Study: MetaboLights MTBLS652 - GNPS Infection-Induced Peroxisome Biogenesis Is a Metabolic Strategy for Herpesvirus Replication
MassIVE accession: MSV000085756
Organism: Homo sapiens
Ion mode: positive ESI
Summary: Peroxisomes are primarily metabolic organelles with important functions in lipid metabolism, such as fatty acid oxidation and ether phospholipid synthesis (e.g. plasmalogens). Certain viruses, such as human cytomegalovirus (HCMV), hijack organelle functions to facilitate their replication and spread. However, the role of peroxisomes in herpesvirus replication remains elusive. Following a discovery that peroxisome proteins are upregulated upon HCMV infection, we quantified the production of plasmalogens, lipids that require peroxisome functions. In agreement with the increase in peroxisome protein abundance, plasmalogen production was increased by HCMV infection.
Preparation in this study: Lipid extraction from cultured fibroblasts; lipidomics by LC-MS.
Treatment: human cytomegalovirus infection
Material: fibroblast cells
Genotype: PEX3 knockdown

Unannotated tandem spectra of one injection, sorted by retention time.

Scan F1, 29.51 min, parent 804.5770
tall:
619.2831
medium:
392.1308 446.1474
short:
786.2800 413.1609 364.1959 294.3071 390.1742

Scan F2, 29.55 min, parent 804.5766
tall:
619.2660
medium:
392.0982 446.1605 413.1152
short:
786.2950 294.2855 364.1125 444.1654

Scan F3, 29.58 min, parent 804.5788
tall:
619.2952 392.1405
medium:
413.1216 446.1385
short:
786.1933 294.2719 364.0660 444.2882

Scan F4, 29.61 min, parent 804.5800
tall:
619.2776 392.0977
medium:
446.1625 413.1292 786.3442 294.2087
short:
364.2256 390.1757 444.2888

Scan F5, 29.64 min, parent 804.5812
tall:
392.1133 619.3127
medium:
413.0980 446.1799 294.1606 786.1759
short:
364.1821 418.1627 444.1563

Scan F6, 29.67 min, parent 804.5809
tall:
392.1062 619.3009
medium:
413.1132 446.2265 786.2938 294.1930
short:
364.1508 444.2394

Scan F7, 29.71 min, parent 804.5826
tall:
392.1161 619.2769
medium:
413.0963 446.1255 294.1757 786.1912
short:
364.2261

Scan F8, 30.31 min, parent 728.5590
tall:
392.0880
medium:
710.1390 364.1425 459.3416 294.1797
short:
337.1884 389.9564 599.3712 245.0753 680.4542 711.5244

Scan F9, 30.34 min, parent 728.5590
tall:
392.1364
medium:
390.1741 364.1649
short:
337.1290 294.2669 710.3598 266.2212

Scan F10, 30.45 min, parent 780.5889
tall:
390.2386
medium:
737.2867 363.3327 759.0290 418.2014
short:
762.5467 392.1667 580.2500 492.2500 422.5000 707.9167

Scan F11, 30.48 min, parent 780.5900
tall:
390.2092
medium:
762.1855 364.0329 391.3070 721.4112 292.1965
short:
737.2009 266.1161 392.3667 464.1933 592.2104 442.1291 426.2500

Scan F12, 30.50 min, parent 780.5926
tall:
390.1565
medium:
762.3691 736.6336 359.3722
short:
312.9167 484.5000 639.6667 389.3333 580.3334

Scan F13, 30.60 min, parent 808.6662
tall:
665.9980 749.0725
medium:
506.4542 508.1325 665.2264 749.7007 667.3343 786.4514 447.2917 774.2003 764.8743 440.3028 725.3837
short:
504.5833

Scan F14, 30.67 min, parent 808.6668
tall:
665.6762
medium:
506.4019 765.1137 790.0934 749.2112 774.3654 667.1977 580.4431 550.3644 727.5521
short:
507.5443 504.2148 780.5834 523.3740

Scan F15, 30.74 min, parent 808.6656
tall:
749.2760
medium:
666.4402 748.6545 512.4071 693.1971 727.9561 506.2617 665.6472 695.7018 765.3603 790.2775 625.4535 603.1150
short:
606.1379

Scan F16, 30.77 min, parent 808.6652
tall:
749.1825
medium:
390.7550 790.0657 667.4644 377.2759 505.2025 267.1137 481.3828 370.3821 676.2123 679.4609 464.2890 506.1170
short:
665.6251

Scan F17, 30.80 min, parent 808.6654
tall:
667.4932 748.9273 749.5738 790.1794
medium:
790.8089 721.0606 666.4228 762.4847 506.4087 679.7948 765.2503 495.9608 504.2034 675.1158

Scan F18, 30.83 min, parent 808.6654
tall:
749.1345
medium:
748.3465 665.9158 667.7181 667.1433 625.4650 489.0470 628.2875 774.6177
short:
635.8643 470.4465 644.2791 762.7964 721.3665

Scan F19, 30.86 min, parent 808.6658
tall:
749.3469 748.6973 790.2502
medium:
667.1265 721.1772 523.7425 356.2299 628.2052 695.0463 254.1235 764.8802 624.8655 675.2142 430.3709

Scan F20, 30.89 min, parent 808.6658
tall:
749.0383 720.9492 790.2812
medium:
749.6337 628.0076 391.2005 772.6732 690.8719 667.5798 758.5315 623.2928 432.7854 763.1975 750.2897

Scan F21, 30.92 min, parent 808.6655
tall:
790.1998 720.8833 749.2965
medium:
667.1743 790.7646 721.3949 418.2650 744.4326 391.2603 764.9581 392.1280 789.6954 628.3709
short:
765.6138

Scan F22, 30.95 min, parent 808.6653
tall:
749.2903
medium:
790.5640 720.9601 789.8979 392.0379 390.2317 667.4017 525.9001
short:
764.9009 625.8707 553.2766 791.1404 745.0504 791.6970

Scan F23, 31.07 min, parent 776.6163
tall:
733.3674
medium:
635.2529 758.4666 392.0622 492.4441 606.5334 607.2889 713.5329 358.1182 524.2486 759.1164
short:
538.5444 762.3334 505.9167

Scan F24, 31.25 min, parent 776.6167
tall:
635.1261 492.3081
medium:
733.1852 633.3638 732.3544 634.2943 524.2883 758.4264 591.4897 392.3503 749.8556 744.3874 606.1315 696.0344

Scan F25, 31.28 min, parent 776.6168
tall:
733.2466 635.1241
medium:
392.2068 591.2028 492.1857 524.1708 758.5953 659.1736 695.3791 593.2594
short:
548.1226 465.0605 366.4514 633.3606

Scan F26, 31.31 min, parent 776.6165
tall:
635.1804 733.2709
medium:
524.2375 633.4656 591.2070 492.2899 538.3443
short:
672.8597 731.1322 370.9222 637.7754 715.1198 491.7883 477.1968

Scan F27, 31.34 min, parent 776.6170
tall:
635.1711
medium:
524.1879 733.1964 758.2936 634.2477 506.3380 392.1324 672.4979
short:
591.5304 520.1550 294.2514 764.7865 590.9397 661.2982

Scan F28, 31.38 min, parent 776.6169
tall:
733.2038 635.2036
medium:
392.3817 492.2943 728.7457 713.0941 634.6185 506.0959 414.3141
short:
283.1333 591.5305 590.9304 524.3388 605.5298

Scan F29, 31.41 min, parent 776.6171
tall:
733.4166 635.3366
medium:
492.3070 634.7088 524.2725 758.2624 506.1362 538.3040 591.4185 759.7766 580.1210 715.6191 641.0880 267.9593

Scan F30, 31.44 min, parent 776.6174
tall:
635.2141 733.1854
medium:
392.2665 695.4051 634.3767 391.7611
short:
492.2659 562.2505 740.8357 713.1763 758.4779 715.8939 409.3724 237.1390

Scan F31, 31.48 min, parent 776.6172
tall:
733.3478 635.0962
medium:
591.3062 492.3145 635.6364 392.0531 766.8268 506.4887 370.9134 413.8247 518.8829 739.5363 524.2170
short:
243.0523

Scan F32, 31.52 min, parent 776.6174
tall:
635.3085 733.3715
medium:
591.1915 758.4485 392.1174 652.5271 524.0923 525.4937
short:
702.7480 413.2160 611.1656 740.5735 593.4287 667.2820

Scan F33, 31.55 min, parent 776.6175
tall:
733.2733 635.2789
medium:
538.3755 732.5624 506.3405 591.2063
short:
492.3703 395.0994 392.2865 465.1994 511.2480 634.4212 762.4393 520.1472

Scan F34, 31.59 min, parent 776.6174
tall:
635.1827 733.2553
medium:
492.3462 524.2142 732.7123 591.0777 506.2924 633.4676
short:
759.3278 634.4952 687.0447 591.5826 592.8414 392.0487

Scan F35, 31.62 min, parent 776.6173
tall:
635.2856 733.3936
medium:
591.3194 732.8290 758.7773 492.1654 465.4846 392.2650 633.3839 757.8030 634.3867
short:
524.1048 538.2708 549.0795

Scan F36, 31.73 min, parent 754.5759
tall:
392.1386
medium:
363.0730 294.1730
short:
736.3009

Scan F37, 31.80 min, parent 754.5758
tall:
392.1340
medium:
363.1358 294.1846
short:
736.1381

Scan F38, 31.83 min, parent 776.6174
tall:
733.1849
medium:
635.3608 634.5869
short:
730.0946 633.2353 740.2974 591.1921 492.1355 414.2806 613.1692 593.2756 494.4253 509.3347 722.7017

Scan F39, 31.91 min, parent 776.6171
tall:
635.3033 733.1398
medium:
733.6526 633.4086 634.4547 465.2946 492.3571
short:
591.4467 414.2282 524.2484 384.9952 729.4573 754.6331 652.8820

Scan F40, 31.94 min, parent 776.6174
tall:
733.3218 635.2593
medium:
732.7423 591.1983 634.3464
short:
524.1155 713.3668 392.3118 636.1207 740.4608 676.2973 653.1290

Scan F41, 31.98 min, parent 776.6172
tall:
733.2342 635.1989
medium:
591.2490
short:
492.1566 392.2561 524.2001 633.7534 730.3340 506.3778 463.0406 652.4468 634.2903 759.3352 740.5379

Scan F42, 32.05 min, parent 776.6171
tall:
733.1170 635.0245
medium:
591.4194 758.3356
short:
635.6364 414.2205 392.2041 670.3954 740.3403 294.2440 633.1785 465.2078 677.4312 385.2463

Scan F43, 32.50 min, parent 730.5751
tall:
392.1371 364.0797
medium:
418.1081 367.1498 712.3592 339.1302
short:
294.1279 446.2413 266.2422 313.2380 589.1445

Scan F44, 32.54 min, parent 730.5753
tall:
364.0786 392.1232
medium:
418.1257 367.1984 712.3223 339.1213 266.1731 294.1445
short:
446.2342 313.2073 589.2941

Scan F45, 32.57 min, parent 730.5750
tall:
364.1339 392.1479 418.1065
medium:
367.1250 712.2251 266.1308 339.2003 294.2009
short:
313.2350 446.1006 589.2623

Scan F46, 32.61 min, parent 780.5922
tall:
392.1128
medium:
389.1011 294.1823 762.2424
short:
364.2173 420.3643

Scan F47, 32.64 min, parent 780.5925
tall:
392.1336
medium:
389.1045 762.2678 294.2312
short:
420.2808 364.1932 712.3120 418.2285 639.2015

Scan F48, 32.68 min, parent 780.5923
tall:
392.0842
medium:
389.1420 294.2054 762.2958
short:
420.2181 418.1295

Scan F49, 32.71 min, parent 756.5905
tall:
390.1204
medium:
418.1188 367.1306 615.2100 738.4440 446.2022 339.1613 292.2303
short:
393.1411 394.2228

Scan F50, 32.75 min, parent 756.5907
tall:
390.1068 418.1284
medium:
367.1021 446.1777 615.2486 738.2510
short:
339.1339 292.2378 393.2732 392.1566

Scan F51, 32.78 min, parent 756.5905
tall:
390.1014 418.1158
medium:
367.1463 446.1454 738.2726 615.2338
short:
292.2263 339.1784 320.3220 392.0094 394.0354

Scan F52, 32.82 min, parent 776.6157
tall:
733.2127 635.2623
medium:
591.4741 759.0762 652.7007 703.1187 500.1921 465.3758 730.2775 617.5413
short:
731.2939 524.1172 712.7166 579.3235

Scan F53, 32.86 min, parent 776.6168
tall:
635.3065 733.2633
medium:
758.8965 633.1962 757.9285 478.3140 568.6548 619.7581 729.8392 733.7768 753.5292 699.0776 281.0779 741.0789

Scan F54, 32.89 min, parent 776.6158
tall:
733.1175 757.9619
medium:
758.5341 729.8113 733.7090 761.6956 430.6663 392.0362 428.7971 699.8577 465.1333 413.7909 633.8051 538.4470

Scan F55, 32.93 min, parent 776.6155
tall:
733.2186 758.1850
medium:
505.9814 635.0836 562.2091 436.9906 758.8671 702.9553 652.1168 427.8849 713.0276 585.2160 392.3731 730.0421

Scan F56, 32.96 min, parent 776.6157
tall:
733.5582
medium:
758.1368 740.1953 732.8866 713.1281 557.3044 694.4580 722.1170 591.3696 401.1107 392.1125 579.2960 404.3634 438.0357

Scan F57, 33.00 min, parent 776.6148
tall:
733.3536
medium:
752.9757 740.3740 758.9175 635.4055 591.3654 691.2413 734.6636 766.9506 660.2065 298.2913 467.7011 758.1390 293.2847

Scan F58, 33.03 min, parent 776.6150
tall:
635.2390 733.4049
medium:
591.2952 758.9426 758.3165 732.8727 659.0787 520.3024 718.4587 689.0540 662.2982 734.3565 594.9415 730.0461

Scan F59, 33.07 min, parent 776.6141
tall:
733.3397
medium:
712.9920 767.4453 483.3123 635.0011 435.0484 591.4276 578.3594 505.3822 735.7749 353.2086 707.9553 619.6301 562.3565

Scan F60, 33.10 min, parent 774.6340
tall:
731.3646 633.5132
medium:
632.9307 756.5588
short:
728.6488 349.0861 738.0714 444.8141 427.3186 506.3252 369.2072 732.3385 618.3585 645.7119

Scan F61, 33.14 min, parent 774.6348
tall:
731.2881
medium:
633.3031 756.2031 632.5884
short:
738.3423 505.5247 644.8723 369.8185 482.0306 732.5522 657.5178 519.1297 281.0091 477.3377

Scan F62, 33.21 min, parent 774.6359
tall:
731.3019
medium:
633.3452 728.3156 756.2515
short:
732.2093 428.7729 718.4952 445.1109 658.6147 536.4205 624.9646

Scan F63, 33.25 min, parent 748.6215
tall:
607.3727 730.3416
medium:
510.2311 430.1929 606.4382 430.7679 478.1485 631.1883 432.7827 703.0066 431.7151 568.8383 696.1165 638.8229

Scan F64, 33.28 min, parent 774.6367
tall:
731.1669 731.6902
medium:
633.4481 756.4611
short:
490.5725 728.3469 427.1200 501.5005 486.5302 757.0370 386.7123 591.4606 479.2867 466.5357

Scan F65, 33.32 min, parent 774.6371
tall:
731.3776
medium:
633.3776 732.3180 728.4875 492.2540 369.4108
short:
756.0786 510.3044 632.5327 591.1108 755.2527 506.2653 314.7795 370.3009

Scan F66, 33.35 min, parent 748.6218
tall:
607.4542 730.4972 606.4062 729.6283
medium:
510.2733 705.1694 648.8730 364.1500 490.7176 400.9684 430.7079 317.1741 630.1453 390.2065

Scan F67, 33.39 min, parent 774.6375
tall:
731.2724 633.4230
medium:
756.1795 632.4492 427.1761 732.2364 756.7290 504.1754
short:
510.2880 656.0561 631.2070 727.8278 591.4080 685.7848

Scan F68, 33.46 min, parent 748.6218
tall:
607.3557 730.3794 606.1663
medium:
510.2398 647.8795 648.7949 705.3864 430.6562 431.7190 630.9296 492.1698 677.3684 357.0396 432.8359

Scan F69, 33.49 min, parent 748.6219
tall:
607.3334 606.3383 510.2203 730.2463
medium:
647.6155 430.9374 648.4456 731.0525 356.9815 631.2639 478.2911 429.9966 628.4866 506.5663

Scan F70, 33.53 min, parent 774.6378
tall:
731.2230
medium:
633.2029 731.8868
short:
756.3335 504.3890 368.9191 510.2769 755.4980 281.2998 492.1628 449.1829 627.9634 728.1772 699.1193

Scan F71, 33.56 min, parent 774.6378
tall:
731.3178
medium:
755.6431 633.3521
short:
510.2104 727.9457 732.4011 506.0247 676.4890 729.2110 652.4551 706.5317 222.9501 667.7205 697.3710

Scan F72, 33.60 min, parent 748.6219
tall:
729.9254 607.3170 730.5601 739.2745
medium:
606.3801 649.1391 478.2169 647.8975 731.1110 701.9513 480.4448 568.4960 630.2366 705.1960

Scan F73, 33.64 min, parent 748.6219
tall:
607.2614 606.4152 647.8045 510.3443 730.7597
medium:
630.3431 430.9948 630.8472 448.8130 430.3780 629.4079 649.0740 431.5081 701.2203

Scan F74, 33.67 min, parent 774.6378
tall:
731.4440
medium:
633.3318 732.3112 510.2159
short:
755.8194 591.2823 426.9980 675.1675 711.5336 506.0819 630.7128 504.5417 615.7200 296.9618

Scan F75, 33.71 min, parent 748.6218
tall:
510.2155 730.2712 607.3913 606.4539
medium:
648.2585 565.4420 649.1678 433.1150 647.3982 629.3560 723.7166 702.3354 730.8359 705.2004

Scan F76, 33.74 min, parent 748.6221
tall:
607.2933 730.4788 510.2114
medium:
430.9985 729.8893 648.2433 478.1810 433.0055 606.3834 729.3263 631.2466 364.2149 491.8514 498.9091

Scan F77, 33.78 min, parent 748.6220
tall:
607.4593
medium:
510.3600 430.8851 648.3063 730.3185 730.9822 432.9074 739.4243 590.2484 606.5480 712.6285 605.3916 524.1888 702.2028

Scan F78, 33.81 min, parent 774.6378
tall:
731.3954 633.3524
medium:
632.4155 757.8383 509.7733 755.2771 631.6656 728.2266 591.0468 738.2792 670.5303 712.6170 505.2890 732.5416

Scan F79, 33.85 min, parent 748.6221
tall:
730.4914
medium:
607.3358 510.2586 606.6033 649.0405 729.2524 364.1528 430.6762 433.2332 432.5208
short:
705.2236 588.4904 342.0832 606.0991

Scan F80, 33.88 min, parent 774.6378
tall:
731.2504
medium:
510.2212 633.4907 711.3790 729.9286 427.3227 731.9963 755.7788 296.8737 591.1099
short:
756.3322 619.1640 392.2793 505.7690

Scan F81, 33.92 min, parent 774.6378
tall:
731.2856 633.1172 510.3790
medium:
755.8584 504.3650 732.0444 420.2907 728.2149 756.4633 281.0401 669.4600 657.5499
short:
221.1277 757.5834

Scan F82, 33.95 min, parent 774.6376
tall:
731.4833 633.4174 756.4083
medium:
390.2426 510.2795 591.2778 479.1977 757.0127 608.2574 742.6989 727.8584 684.1137 728.5461 370.7188

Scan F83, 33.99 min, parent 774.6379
tall:
731.3823 633.3770 756.0478
medium:
757.4784 510.2525 591.0788 538.5821 369.0841 711.2855 741.7145 492.3120 518.5976 682.0292 354.7869

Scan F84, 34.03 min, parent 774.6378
tall:
731.3677 633.3168
medium:
756.6087 645.6573 728.1205 510.2457 742.5328 738.5120 656.7204 755.4993 703.7168 689.1262 727.3869 757.2205

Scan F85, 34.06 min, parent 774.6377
tall:
633.3302 731.3337 728.5617
medium:
751.5045 757.3091 763.7535 631.2756 646.5827 758.1237 656.6995 755.6323 492.4566 739.7957 545.1959

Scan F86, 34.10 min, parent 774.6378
tall:
731.2538 633.4190
medium:
756.6532 390.1369 737.8469 570.0282 650.9517 483.4142 370.8707 591.2142 674.9904 757.3780 589.1993 449.1357

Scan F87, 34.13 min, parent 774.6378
tall:
633.4226 731.4888 756.1740 668.0651
medium:
756.7634 675.2228 510.4412 298.3211 655.4077 568.3652 693.2823 591.5361 475.2274 755.6119

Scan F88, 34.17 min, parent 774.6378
tall:
731.4683 633.2680
medium:
713.3672 756.1967 453.6740 704.1989 657.9475 369.3710 659.4520 642.7172 514.1205 450.2095 589.1306
short:
391.3783

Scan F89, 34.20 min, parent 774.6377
tall:
731.3212
medium:
633.4281 710.5906 756.2266 742.9570 756.7321 661.8231 739.2769 600.3602 390.1236 675.0456 590.3696 728.3021 510.4534

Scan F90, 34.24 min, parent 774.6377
tall:
731.3330
medium:
678.4905 732.5792 725.3132 706.3996 730.6377 632.4271 371.1206 711.1971 751.6260 633.3686 634.5391 518.6205 584.0507

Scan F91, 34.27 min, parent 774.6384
tall:
731.3746
medium:
633.6618 756.3328 339.2416 756.9780 732.5600 675.3456
short:
427.1952 423.7816 717.2155 696.7927 728.1977 532.8718 651.1219
